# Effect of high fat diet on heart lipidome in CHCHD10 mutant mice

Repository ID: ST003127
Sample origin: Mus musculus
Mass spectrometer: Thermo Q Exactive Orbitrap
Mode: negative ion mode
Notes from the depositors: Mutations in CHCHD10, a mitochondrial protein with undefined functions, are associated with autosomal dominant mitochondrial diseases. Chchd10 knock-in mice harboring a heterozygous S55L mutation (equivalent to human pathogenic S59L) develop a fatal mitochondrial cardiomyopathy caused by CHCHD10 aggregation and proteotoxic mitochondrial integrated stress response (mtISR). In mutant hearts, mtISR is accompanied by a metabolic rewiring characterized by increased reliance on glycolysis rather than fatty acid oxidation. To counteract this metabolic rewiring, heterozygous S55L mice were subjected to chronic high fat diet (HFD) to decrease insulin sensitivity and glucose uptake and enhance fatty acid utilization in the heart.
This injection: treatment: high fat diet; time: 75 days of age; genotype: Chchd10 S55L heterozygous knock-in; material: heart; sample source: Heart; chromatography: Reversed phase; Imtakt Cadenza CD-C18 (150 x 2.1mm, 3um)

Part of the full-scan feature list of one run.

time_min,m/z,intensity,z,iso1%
14.25,749.544,6.9e4,1,69
14.25,1015.641,6.8e4,-,-
14.25,786.507,6.1e4,1,65
14.25,1146.511,5.9e4,-,-
14.25,922.486,5.8e4,-,-
14.25,1130.482,4.9e4,1,68
14.25,1158.473,4.9e4,-,-
14.27,814.540,3.4e5,1,50
14.27,976.530,1.5e5,1,48
14.27,1088.479,8.2e4,-,-
14.27,748.512,6.1e4,-,-
14.27,1002.507,5.6e4,-,-
14.27,918.588,5.3e4,-,-
14.29,1079.532,1.5e5,-,-
14.29,948.497,5.9e4,-,-
14.29,347.039,5.5e4,-,-
14.31,854.497,9.3e4,1,54
14.31,880.509,6.1e4,-,-
14.33,918.548,6.4e4,1,62
14.35,632.493,1.3e5,1,48
14.37,734.477,1.9e5,1,42
14.37,857.588,6.3e4,-,-
14.38,824.545,6.0e5,1,48
14.38,993.494,3.4e5,1,50
14.38,915.478,1.5e5,1,44
14.38,795.517,1.5e5,1,45
14.40,1061.490,1.3e5,-,-
14.40,977.477,9.3e4,-,-
14.40,956.440,5.0e4,-,-
14.40,999.449,4.9e4,1,80
14.42,942.496,4.2e5,1,51
14.42,1010.482,1.4e5,1,50
14.42,987.478,1.3e5,1,58
14.42,1055.462,7.4e4,1,71
14.42,1078.467,6.5e4,1,51
14.42,957.444,5.3e4,-,-
14.44,1009.475,7.2e4,-,-
14.46,736.493,3.5e5,1,55
14.46,793.503,2.5e5,1,55
14.46,878.497,1.4e5,1,50
14.46,763.509,6.9e4,1,49
14.46,248.922,6.8e4,-,-
14.46,857.450,6.5e4,-,-
14.46,1077.458,5.3e4,-,-
14.46,978.482,5.3e4,-,-
14.46,998.448,5.0e4,-,-
14.48,1165.721,7.5e4,1,86
14.48,895.486,5.3e4,1,32
14.48,1051.448,5.0e4,-,-
14.50,826.556,1.2e5,1,42
14.50,1213.743,7.3e4,1,67
14.50,1103.471,6.0e4,-,-
14.50,804.482,5.2e4,-,-
14.52,941.490,1.8e5,-,-
14.52,983.462,6.4e4,-,-
14.52,634.882,5.6e4,-,-
14.54,968.512,5.3e5,1,57
14.54,1019.510,3.9e5,1,59
14.54,1013.493,1.7e5,1,51
14.54,967.496,1.4e5,-,-
14.54,1035.484,8.3e4,-,-
14.54,220.886,5.9e4,-,-
14.54,1025.463,5.7e4,-,-
14.54,1028.464,5.0e4,-,-
14.56,821.535,5.1e5,1,55
14.56,1036.499,1.5e5,1,56
14.56,768.498,1.3e5,-,-
14.56,1003.495,1.2e5,1,45
14.56,1081.481,9.5e4,1,61
14.58,848.546,4.2e5,1,57
14.58,828.481,1.8e5,1,57
14.58,845.470,7.5e4,1,59
14.58,1104.485,7.1e4,1,55
14.60,1271.748,2.9e5,1,65
14.60,842.516,1.6e5,1,45
14.60,1197.749,1.5e5,1,64
14.60,1087.497,1.4e5,1,48
14.60,1288.737,8.5e4,1,54
14.60,896.465,6.3e4,1,53
14.60,1339.735,6.2e4,1,73
14.60,916.533,5.9e4,1,52
14.60,1026.468,5.4e4,-,-
14.60,1050.441,5.3e4,-,-
14.62,791.518,1.0e5,1,45
14.62,806.535,5.5e4,1,43
14.62,892.533,5.4e4,1,61
14.62,1155.484,5.2e4,-,-
14.64,797.535,2.6e5,-,-
14.64,924.577,1.1e5,1,55
14.64,836.526,8.4e4,1,42
14.68,909.553,2.9e5,1,57
14.76,446.377,7.3e4,1,36
14.76,804.481,5.7e4,-,-
14.78,918.498,1.7e5,1,54
14.78,969.493,1.4e5,-,-
14.78,693.472,6.5e4,1,59
14.78,986.483,6.0e4,-,-
14.78,891.480,5.9e4,1,50
14.78,968.564,5.6e4,1,58
14.80,901.507,5.1e5,1,42
